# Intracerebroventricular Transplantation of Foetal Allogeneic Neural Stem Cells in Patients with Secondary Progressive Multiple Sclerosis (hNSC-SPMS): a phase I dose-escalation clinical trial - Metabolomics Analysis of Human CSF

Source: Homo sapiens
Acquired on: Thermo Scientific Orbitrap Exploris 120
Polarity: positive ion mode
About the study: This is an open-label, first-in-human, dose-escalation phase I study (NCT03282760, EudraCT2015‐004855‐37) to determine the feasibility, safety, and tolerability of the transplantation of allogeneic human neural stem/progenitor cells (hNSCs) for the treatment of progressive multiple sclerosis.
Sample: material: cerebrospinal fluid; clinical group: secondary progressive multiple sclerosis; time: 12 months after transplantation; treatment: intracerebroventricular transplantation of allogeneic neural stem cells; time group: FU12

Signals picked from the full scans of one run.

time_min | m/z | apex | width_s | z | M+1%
0.75 | 582.2076 | 8.8e4 | 4 | 1 | 50
0.75 | 318.7735 | 4.5e4 | 4 | - | -
0.75 | 434.6907 | 5.6e4 | 4 | - | -
0.75 | 476.3219 | 1.3e5 | 4 | 1 | 34
0.77 | 147.0029 | 5.1e4 | 2 | - | -
0.78 | 266.7760 | 9.3e4 | 6 | - | -
0.78 | 264.7791 | 7.5e4 | 6 | - | -
0.78 | 268.7728 | 4.7e4 | 5 | - | -
0.79 | 206.8204 | 9.5e4 | 6 | - | -
0.79 | 316.9388 | 9.4e4 | 4 | - | -
0.79 | 173.9596 | 7.7e4 | 8 | - | -
0.79 | 236.9982 | 5.8e5 | 4 | 1 | 7
0.79 | 258.9801 | 2.2e5 | 4 | - | -
0.79 | 189.8883 | 7.6e4 | 5 | - | -
0.79 | 322.7378 | 7.4e4 | 5 | - | -
0.79 | 191.8854 | 4.8e4 | 6 | - | -
0.80 | 170.9610 | 1.1e5 | 8 | - | -
0.80 | 110.5217 | 9.9e4 | 2 | - | -
0.80 | 384.6904 | 6.6e4 | 6 | - | -
0.80 | 213.9828 | 5.1e4 | 6 | - | -
0.80 | 180.9505 | 4.5e4 | 5 | - | -
0.80 | 176.9539 | 4.2e4 | 8 | - | -
0.80 | 133.9269 | 1.3e5 | 6 | - | -
0.80 | 324.7347 | 1.1e5 | 6 | - | -
0.80 | 208.8175 | 9.4e4 | 6 | - | -
0.80 | 326.7316 | 8.2e4 | 6 | - | -
0.80 | 382.6934 | 7.8e4 | 6 | - | -
0.80 | 380.6964 | 4.4e4 | 5 | - | -
0.80 | 131.9299 | 3.7e5 | 11 | - | -
0.80 | 151.9374 | 9.6e4 | 9 | - | -
0.80 | 176.9519 | 5.9e4 | 8 | - | -
0.80 | 440.6523 | 4.3e4 | 5 | - | -
0.81 | 149.9404 | 2.8e5 | 11 | - | -
0.81 | 94.0452 | 2.0e5 | 5 | - | -
0.82 | 82.5371 | 7.6e5 | 7 | - | -
0.82 | 110.5219 | 1.8e5 | 3 | - | -
0.82 | 83.5359 | 8.9e4 | 6 | - | -
0.82 | 169.0059 | 6.5e4 | 4 | - | -
0.82 | 128.0194 | 4.5e4 | 7 | - | -
0.82 | 99.0099 | 1.5e5 | 4 | - | -
0.82 | 145.9899 | 1.3e5 | 5 | - | -
0.82 | 73.5318 | 1.2e5 | 6 | - | -
0.82 | 143.0396 | 7.0e4 | 5 | - | -
0.83 | 127.9795 | 2.5e5 | 5 | - | -
0.83 | 168.9825 | 7.9e4 | 8 | - | -
0.83 | 212.0431 | 6.2e4 | 7 | - | -
0.83 | 105.5201 | 2.7e5 | 5 | - | -
0.83 | 134.0393 | 6.4e4 | 4 | - | -
0.84 | 108.0151 | 1.5e5 | 6 | - | -
0.84 | 83.0375 | 6.0e4 | 6 | - | -
0.84 | 186.9927 | 1.1e5 | 6 | - | -
0.84 | 182.0291 | 6.9e4 | 6 | - | -
0.84 | 106.5203 | 6.1e4 | 6 | - | -
0.84 | 186.0086 | 5.1e4 | 5 | - | -
0.84 | 158.9977 | 4.7e4 | 5 | - | -
0.84 | 191.9827 | 4.7e4 | 5 | - | -
0.84 | 120.0237 | 4.3e4 | 5 | - | -
0.84 | 177.0083 | 4.3e4 | 5 | - | -
0.85 | 90.0085 | 2.5e5 | 7 | - | -
0.85 | 90.0071 | 9.7e4 | 6 | - | -
0.85 | 271.9852 | 7.6e4 | 4 | - | -
0.85 | 90.0054 | 5.8e4 | 5 | - | -
0.85 | 157.0095 | 5.5e4 | 4 | - | -
0.86 | 177.0393 | 1.3e5 | 4 | - | -
0.86 | 142.9665 | 9.5e4 | 5 | - | -
0.86 | 214.0035 | 7.2e4 | 5 | - | -
0.86 | 149.9559 | 4.7e4 | 3 | - | -
0.86 | 162.9927 | 4.4e4 | 5 | - | -
0.87 | 126.9717 | 1.4e5 | 5 | - | -
0.87 | 140.9958 | 7.6e4 | 12 | - | -
0.87 | 119.0295 | 4.4e4 | 6 | - | -
0.88 | 190.9875 | 1.6e5 | 5 | - | -
0.88 | 173.9803 | 7.8e4 | 5 | - | -
0.89 | 185.9833 | 9.7e4 | 52 | - | -
0.89 | 183.9884 | 8.3e4 | 7 | - | -
0.89 | 169.9773 | 6.4e4 | 16 | - | -
0.89 | 137.9876 | 1.2e5 | 15 | - | -
0.89 | 204.1230 | 8.9e4 | 2 | - | -
0.89 | 132.5120 | 1.1e5 | 1 | - | -
0.89 | 211.0689 | 8.8e4 | 1 | - | -
0.89 | 160.9644 | 8.7e4 | 15 | - | -
0.89 | 155.9744 | 7.7e4 | 13 | - | -
0.89 | 144.0199 | 7.5e4 | 1 | - | -
0.89 | 250.9848 | 7.0e4 | 1 | - | -
0.89 | 240.9560 | 6.5e4 | 1 | - | -
0.89 | 189.0869 | 4.5e4 | 2 | - | -
0.89 | 154.9668 | 4.2e4 | 4 | - | -
0.90 | 140.9872 | 1.8e5 | 3 | - | -
0.90 | 230.9825 | 1.6e5 | 3 | - | -
0.90 | 135.0030 | 1.2e5 | 5 | - | -
0.90 | 206.0482 | 6.8e4 | 1 | - | -
0.90 | 245.0268 | 5.7e4 | 1 | - | -
0.90 | 304.9122 | 5.3e4 | 6 | - | -
0.91 | 175.0237 | 7.8e5 | 1 | 1 | 6
0.91 | 335.9775 | 7.4e5 | 1 | - | -
0.91 | 147.0288 | 7.2e5 | 1 | - | -
0.91 | 247.1289 | 6.4e5 | 1 | - | -
0.91 | 230.9902 | 6.2e5 | 1 | - | -
0.91 | 193.0343 | 5.7e5 | 1 | - | -
0.91 | 159.0277 | 5.7e5 | 1 | - | -
0.91 | 262.1286 | 4.9e5 | 1 | - | -
0.91 | 236.9982 | 4.2e5 | 2 | - | -
0.91 | 157.0131 | 4.1e5 | 1 | - | -
0.91 | 359.3157 | 3.8e5 | 61 | - | -
0.91 | 166.0533 | 3.7e5 | 1 | - | -
0.91 | 233.9821 | 3.6e5 | 2 | - | -
0.91 | 332.2877 | 3.4e5 | 63 | - | -
0.91 | 285.9848 | 3.1e5 | 1 | - | -
0.91 | 291.9760 | 3.1e5 | 1 | - | -
0.91 | 212.0077 | 3.0e5 | 1 | - | -
0.91 | 139.0026 | 2.2e5 | 1 | - | -
0.91 | 442.9763 | 2.2e5 | 1 | - | -
0.91 | 429.0253 | 2.2e5 | 1 | - | -
0.91 | 145.5128 | 2.1e5 | 1 | - | -
0.91 | 148.0427 | 2.0e5 | 1 | - | -
0.91 | 460.9628 | 2.0e5 | 1 | - | -
0.91 | 229.1547 | 1.9e5 | 1 | - | -
0.91 | 152.0473 | 1.8e5 | 12 | - | -
0.91 | 290.9784 | 1.6e5 | 1 | - | -
0.91 | 205.0287 | 1.5e5 | 2 | - | -
0.91 | 307.0241 | 1.4e5 | 1 | - | -
0.91 | 166.0723 | 1.4e5 | 1 | - | -
0.91 | 292.9591 | 1.3e5 | 1 | - | -
0.91 | 123.0554 | 1.3e5 | 1 | - | -
0.91 | 246.9534 | 1.3e5 | 1 | - | -
0.91 | 291.9876 | 1.3e5 | 1 | - | -
0.91 | 306.9859 | 1.2e5 | 1 | - | -
0.91 | 284.1340 | 1.2e5 | 2 | - | -
0.91 | 133.0319 | 1.1e5 | 1 | - | -
0.91 | 328.9836 | 1.1e5 | 1 | - | -
0.91 | 125.0711 | 1.0e5 | 1 | - | -
0.91 | 225.0604 | 9.9e4 | 15 | - | -
0.91 | 286.9832 | 9.8e4 | 1 | - | -
0.91 | 282.9303 | 9.8e4 | 2 | - | -
0.91 | 224.1281 | 9.4e4 | 5 | - | -
0.91 | 225.9797 | 8.9e4 | 1 | - | -
0.91 | 305.9673 | 7.7e4 | 1 | - | -
0.91 | 137.5241 | 7.4e4 | 1 | - | -
0.91 | 256.1027 | 7.3e4 | 2 | - | -
0.91 | 166.0071 | 7.1e4 | 1 | - | -
0.91 | 153.4990 | 6.8e4 | 2 | - | -
0.91 | 157.0207 | 6.5e4 | 1 | - | -
0.91 | 275.0087 | 6.3e4 | 2 | - | -
0.91 | 251.9927 | 5.5e4 | 1 | - | -
0.91 | 272.0078 | 5.3e4 | 2 | - | -
0.91 | 202.0291 | 4.5e4 | 2 | - | -
0.91 | 281.9225 | 4.5e4 | 2 | - | -
0.91 | 313.2738 | 7.5e5 | 66 | - | -
0.91 | 74.0600 | 4.1e5 | 2 | - | -
0.91 | 241.1547 | 3.2e5 | 1 | - | -
0.91 | 313.0643 | 2.3e5 | 1 | - | -
0.91 | 293.2435 | 2.1e5 | 1 | - | -
0.91 | 219.9665 | 2.1e5 | 2 | - | -
0.91 | 113.0347 | 2.1e5 | 2 | - | -
0.91 | 261.1445 | 1.9e5 | 1 | - | -
0.91 | 291.0823 | 1.8e5 | 1 | - | -
0.91 | 245.0767 | 1.4e5 | 1 | - | -
0.91 | 139.0503 | 1.3e5 | 1 | - | -
0.91 | 295.9742 | 1.2e5 | 1 | - | -
0.91 | 201.9558 | 9.7e4 | 2 | - | -
0.91 | 154.5180 | 8.7e4 | 1 | - | -
0.91 | 269.9696 | 8.7e4 | 1 | - | -
0.91 | 144.4937 | 8.2e4 | 1 | - | -
0.91 | 262.9978 | 5.8e4 | 2 | - | -
0.91 | 293.2086 | 5.6e4 | 8 | - | -
0.91 | 189.0393 | 5.4e4 | 2 | - | -
0.91 | 291.9512 | 5.0e4 | 2 | - | -
0.91 | 451.0076 | 4.8e4 | 1 | - | -
0.92 | 250.0380 | 4.8e5 | 2 | - | -
0.92 | 373.0981 | 3.4e5 | 66 | - | -
0.92 | 102.0552 | 2.5e5 | 68 | - | -
0.92 | 446.1196 | 1.9e5 | 82 | - | -
0.92 | 136.0758 | 1.6e5 | 1 | - | -
0.92 | 268.1041 | 9.7e4 | 1 | - | -
0.92 | 174.0342 | 8.2e4 | 2 | - | -
0.92 | 240.9872 | 6.4e4 | 3 | - | -
0.92 | 88.0758 | 6.1e4 | 14 | - | -
0.92 | 261.0581 | 5.4e5 | 4 | 1 | 9
0.92 | 162.0761 | 2.2e5 | 2 | - | -
0.92 | 133.5149 | 1.6e5 | 2 | - | -
0.92 | 171.1128 | 1.3e5 | 2 | - | -
0.92 | 184.0580 | 1.3e5 | 1 | - | -
0.92 | 260.9725 | 1.3e5 | 1 | - | -
0.92 | 229.9746 | 1.0e5 | 2 | - | -
0.92 | 120.0657 | 7.2e4 | 2 | - | -
0.92 | 123.0442 | 6.7e4 | 2 | - | -
0.92 | 262.9694 | 4.9e4 | 1 | - | -
0.93 | 114.0551 | 1.9e5 | 5 | - | -
0.93 | 154.0475 | 1.8e5 | 2 | - | -
0.93 | 132.0656 | 1.5e5 | 2 | - | -
0.93 | 86.0601 | 8.8e4 | 3 | - | -
0.93 | 480.1574 | 8.8e4 | 55 | - | -
0.93 | 269.2475 | 4.6e4 | 65 | - | -
0.94 | 181.0529 | 2.9e5 | 2 | - | -
0.94 | 448.2907 | 2.4e5 | 48 | - | -
0.94 | 205.0642 | 2.1e5 | 2 | - | -
0.94 | 353.2663 | 9.1e4 | 17 | - | -
0.94 | 241.2162 | 5.3e4 | 60 | - | -
0.94 | 189.0175 | 5.9e4 | 4 | - | -
0.94 | 508.1887 | 5.1e4 | 37 | - | -
0.94 | 355.2844 | 4.8e4 | 64 | - | -
0.94 | 112.5197 | 4.7e4 | 5 | - | -
0.94 | 305.0980 | 5.6e5 | 5 | 1 | 12
0.94 | 327.0800 | 3.0e5 | 3 | - | -
0.94 | 229.0319 | 1.4e5 | 3 | - | -
0.94 | 170.9816 | 8.8e4 | 6 | - | -
0.94 | 200.5255 | 7.5e4 | 4 | - | -
0.94 | 359.0174 | 6.3e4 | 5 | - | -
0.94 | 213.0369 | 5.6e4 | 2 | - | -
0.95 | 126.9719 | 1.5e5 | 15 | - | -
0.95 | 389.1119 | 1.4e5 | 66 | - | -
0.95 | 148.0605 | 1.3e5 | 5 | - | -
0.95 | 449.2942 | 6.8e4 | 18 | - | -
0.95 | 142.9665 | 8.4e4 | 7 | - | -
0.95 | 191.0549 | 6.6e4 | 3 | - | -
0.95 | 301.9958 | 4.9e4 | 6 | - | -
0.96 | 594.1584 | 8.9e4 | 66 | - | -
0.96 | 106.5203 | 4.7e4 | 15 | - | -
0.97 | 297.2425 | 1.7e5 | 88 | - | -
0.97 | 146.0529 | 6.5e4 | 59 | - | -
0.98 | 253.2162 | 1.9e5 | 81 | - | -
0.98 | 100.0114 | 5.0e5 | 59 | - | -
0.98 | 71.0290 | 5.6e4 | 24 | - | -
0.98 | 372.1004 | 4.1e5 | 66 | - | -
0.98 | 225.0429 | 4.6e4 | 57 | - | -
0.99 | 121.0649 | 4.2e5 | 58 | - | -
0.99 | 224.0632 | 1.2e5 | 66 | - | -
0.99 | 223.0636 | 7.8e5 | 68 | 1 | 8
1.00 | 86.0966 | 7.2e5 | 7 | 1 | 4
1.00 | 120.0809 | 2.9e5 | 3 | - | -
1.00 | 314.2771 | 1.7e5 | 67 | - | -
1.00 | 214.0036 | 5.6e4 | 9 | - | -
1.00 | 256.2635 | 1.6e5 | 85 | - | -
1.01 | 83.0375 | 6.4e4 | 23 | - | -
1.01 | 303.2530 | 8.6e4 | 58 | - | -
1.02 | 117.5302 | 5.2e4 | 41 | - | -
1.02 | 117.0548 | 1.2e5 | 57 | - | -
1.03 | 119.0295 | 6.4e4 | 9 | - | -
1.03 | 197.9848 | 9.1e4 | 6 | - | -
1.03 | 112.5196 | 5.7e4 | 6 | - | -
1.03 | 113.0599 | 5.3e4 | 55 | - | -
1.04 | 298.0816 | 8.4e4 | 59 | - | -
1.04 | 155.9931 | 4.8e4 | 2 | - | -
1.05 | 464.1304 | 2.6e5 | 61 | - | -
1.05 | 465.1271 | 1.8e5 | 61 | - | -
1.06 | 153.0659 | 2.8e5 | 6 | 1 | 10
1.06 | 129.0660 | 1.0e5 | 8 | - | -
1.06 | 101.0118 | 7.6e4 | 9 | - | -
1.06 | 173.0784 | 5.4e4 | 6 | - | -
1.06 | 157.0859 | 6.0e4 | 19 | - | -
1.06 | 203.9715 | 5.5e4 | 4 | - | -
1.07 | 244.9981 | 7.0e4 | 8 | - | -
1.07 | 98.0162 | 6.0e4 | 17 | - | -
1.07 | 168.0633 | 5.4e4 | 6 | - | -
1.07 | 281.2475 | 1.2e5 | 60 | - | -
1.07 | 257.1132 | 4.2e4 | 7 | - | -
1.08 | 175.0478 | 4.7e4 | 5 | - | -
1.08 | 434.1407 | 6.1e4 | 5 | - | -
1.09 | 271.0925 | 4.4e4 | 5 | - | -
1.09 | 90.5071 | 4.7e5 | 11 | - | -
1.09 | 149.0449 | 1.1e5 | 54 | - | -
1.09 | 189.9614 | 4.5e4 | 3 | - | -
1.10 | 330.1629 | 1.5e5 | 82 | - | -
1.10 | 101.0117 | 6.3e4 | 2 | - | -
1.10 | 173.9593 | 4.3e4 | 9 | - | -
1.11 | 91.5048 | 2.0e5 | 53 | - | -
1.11 | 595.1557 | 6.0e4 | 65 | - | -
1.11 | 178.9749 | 5.0e4 | 53 | - | -
1.11 | 83.0388 | 4.5e4 | 11 | - | -
1.11 | 181.9959 | 4.4e4 | 37 | - | -
1.12 | 232.9801 | 7.1e5 | 7 | - | -
1.12 | 99.0125 | 3.5e5 | 62 | - | -
1.12 | 217.9566 | 1.7e5 | 7 | - | -
1.12 | 209.9641 | 7.6e4 | 6 | - | -
1.12 | 207.9723 | 5.3e4 | 5 | - | -
1.12 | 155.9933 | 5.1e4 | 3 | - | -
1.12 | 243.1591 | 4.2e4 | 52 | - | -
1.12 | 329.1596 | 7.4e5 | 86 | - | -
1.12 | 200.0004 | 8.5e4 | 48 | - | -
1.13 | 90.5071 | 5.1e5 | 3 | - | -
1.13 | 343.2116 | 3.5e5 | 83 | 1 | 22
1.13 | 269.1384 | 1.1e5 | 71 | - | -
1.13 | 204.0267 | 1.1e5 | 7 | - | -
1.13 | 101.0118 | 7.7e4 | 9 | - | -
1.13 | 194.0424 | 6.9e4 | 7 | - | -
1.13 | 112.5196 | 6.3e4 | 2 | - | -
1.13 | 81.5206 | 2.9e5 | 47 | - | -
1.13 | 355.0699 | 1.3e5 | 66 | - | -
1.13 | 189.9616 | 7.4e4 | 3 | - | -
1.14 | 116.0528 | 2.2e5 | 8 | - | -
1.14 | 176.0318 | 5.0e4 | 6 | - | -
1.14 | 230.9883 | 4.5e4 | 4 | - | -
1.14 | 243.1955 | 4.5e4 | 16 | - | -
1.14 | 116.9621 | 4.3e4 | 45 | - | -
1.14 | 204.9852 | 8.4e4 | 7 | - | -
1.15 | 285.2061 | 5.2e4 | 65 | - | -
1.15 | 112.5197 | 6.3e4 | 4 | - | -
1.16 | 555.1763 | 8.0e4 | 61 | - | -
1.16 | 119.0295 | 7.6e4 | 12 | - | -
1.16 | 91.0277 | 6.4e4 | 25 | - | -
1.16 | 429.0887 | 5.5e4 | 21 | - | -
1.16 | 167.0554 | 1.8e5 | 58 | - | -
1.17 | 116.5243 | 4.4e4 | 18 | - | -
1.18 | 702.2140 | 4.8e4 | 24 | - | -
1.18 | 157.9885 | 4.3e4 | 17 | - | -
1.18 | 373.1046 | 4.3e4 | 48 | - | -
1.19 | 175.0899 | 6.9e4 | 66 | - | -
1.20 | 129.9790 | 4.5e4 | 47 | - | -
1.21 | 234.9471 | 1.2e5 | 34 | - | -
1.21 | 70.0125 | 1.5e5 | 5 | - | -
1.21 | 68.9935 | 3.4e5 | 42 | - | -
1.21 | 244.9981 | 4.9e4 | 8 | - | -
1.22 | 556.1730 | 5.4e4 | 41 | - | -
1.22 | 360.3190 | 1.0e5 | 55 | - | -
1.22 | 91.0087 | 5.2e4 | 6 | - | -
1.22 | 296.0379 | 4.3e4 | 26 | - | -
1.23 | 341.3051 | 1.3e5 | 68 | - | -
1.23 | 467.8014 | 4.6e4 | 34 | - | -
1.24 | 112.5197 | 6.2e4 | 2 | - | -
1.25 | 91.0060 | 1.1e5 | 45 | - | -
1.25 | 105.0164 | 4.3e4 | 17 | - | -
1.25 | 114.9672 | 5.8e4 | 38 | - | -
1.25 | 73.0648 | 5.2e4 | 24 | - | -
1.26 | 256.2352 | 5.6e4 | 56 | - | -
1.26 | 112.5197 | 5.5e4 | 6 | - | -
1.26 | 87.0442 | 6.5e4 | 56 | - | -
1.27 | 79.0179 | 2.1e5 | 37 | - | -
1.27 | 107.0199 | 1.1e5 | 45 | - | -
1.27 | 595.1375 | 7.0e4 | 59 | - | -
1.28 | 405.2385 | 1.6e5 | 82 | - | -
1.28 | 611.1687 | 4.3e4 | 63 | - | -
1.29 | 272.2301 | 9.6e4 | 77 | - | -
1.29 | 159.9620 | 6.4e4 | 36 | - | -
1.29 | 74.0601 | 5.1e4 | 8 | - | -
1.30 | 101.5089 | 1.7e5 | 52 | - | -
1.30 | 267.2683 | 4.9e4 | 54 | - | -
1.30 | 170.4880 | 4.9e4 | 12 | - | -
1.30 | 90.5071 | 5.3e5 | 22 | - | -
1.30 | 369.3516 | 8.2e4 | 66 | - | -
1.30 | 299.0792 | 6.2e4 | 42 | - | -
1.30 | 120.5257 | 5.8e4 | 11 | - | -
1.30 | 133.9747 | 5.0e4 | 52 | - | -
1.30 | 669.1752 | 5.0e4 | 54 | - | -
1.31 | 142.9619 | 7.4e4 | 54 | - | -
1.31 | 120.0237 | 6.8e4 | 30 | - | -
1.31 | 101.0118 | 7.6e4 | 5 | - | -
1.31 | 88.0043 | 6.5e4 | 6 | - | -
1.31 | 172.0055 | 6.0e4 | 52 | - | -
1.31 | 135.0805 | 5.8e4 | 42 | - | -
1.32 | 119.0857 | 5.3e5 | 63 | - | -
1.32 | 199.9879 | 2.8e5 | 43 | - | -
1.32 | 176.9719 | 5.0e5 | 42 | - | -
1.32 | 148.9770 | 3.4e5 | 39 | - | -
1.32 | 98.0162 | 6.5e4 | 6 | - | -
1.32 | 275.8889 | 6.2e4 | 19 | - | -
1.32 | 140.9618 | 6.2e4 | 35 | - | -
1.32 | 109.5155 | 6.1e4 | 27 | - | -
1.32 | 184.9609 | 5.8e4 | 11 | - | -
1.33 | 303.8838 | 1.1e5 | 18 | - | -
1.33 | 304.8916 | 6.0e4 | 32 | - | -
1.33 | 266.8835 | 5.8e4 | 12 | - | -
1.33 | 101.0102 | 5.6e4 | 15 | - | -
1.33 | 630.1922 | 5.6e4 | 56 | - | -
1.33 | 298.2458 | 4.3e4 | 52 | - | -
1.33 | 83.0388 | 4.3e4 | 7 | - | -
1.33 | 367.1500 | 1.6e5 | 12 | - | -
1.34 | 167.9985 | 8.4e4 | 41 | - | -
1.34 | 148.0185 | 5.3e4 | 33 | - | -
1.34 | 257.2111 | 5.0e4 | 65 | - | -
1.34 | 167.0128 | 4.2e4 | 49 | - | -
1.35 | 99.0108 | 1.4e5 | 38 | - | -
1.35 | 120.0890 | 5.9e4 | 55 | - | -
1.36 | 299.0618 | 1.0e5 | 58 | - | -
1.36 | 101.0118 | 6.4e4 | 2 | - | -
1.36 | 156.9660 | 1.7e5 | 39 | - | -
1.36 | 537.1498 | 7.2e4 | 59 | 1 | 34
1.37 | 84.0809 | 1.2e5 | 22 | - | -
1.37 | 125.9864 | 9.1e4 | 53 | - | -
1.37 | 297.0825 | 3.7e5 | 67 | - | -
1.37 | 114.9717 | 2.0e5 | 37 | - | -
1.37 | 235.9598 | 4.7e4 | 43 | - | -
1.37 | 110.5417 | 4.5e4 | 30 | - | -
1.38 | 77.9988 | 6.4e5 | 52 | - | -
1.38 | 391.0912 | 9.6e4 | 55 | - | -
1.38 | 119.0293 | 5.5e4 | 1 | - | -
1.38 | 262.0921 | 1.1e5 | 12 | - | -
1.39 | 119.5280 | 1.3e5 | 49 | - | -
1.39 | 86.0064 | 6.1e4 | 12 | - | -
1.39 | 456.1683 | 5.2e4 | 46 | - | -
1.39 | 122.0683 | 4.8e4 | 53 | - | -
1.39 | 87.0806 | 2.7e5 | 50 | - | -
1.39 | 143.0396 | 9.1e4 | 39 | - | -
1.39 | 276.8967 | 8.6e4 | 32 | - | -
1.40 | 171.9930 | 4.4e5 | 44 | - | -
1.40 | 130.9665 | 3.6e5 | 36 | - | -
1.40 | 292.3757 | 9.5e4 | 7 | - | -
1.40 | 255.3755 | 7.1e4 | 9 | - | -
1.40 | 119.0295 | 7.0e4 | 3 | - | -
1.40 | 177.9671 | 5.4e4 | 31 | - | -
1.40 | 83.0856 | 4.8e4 | 58 | - | -
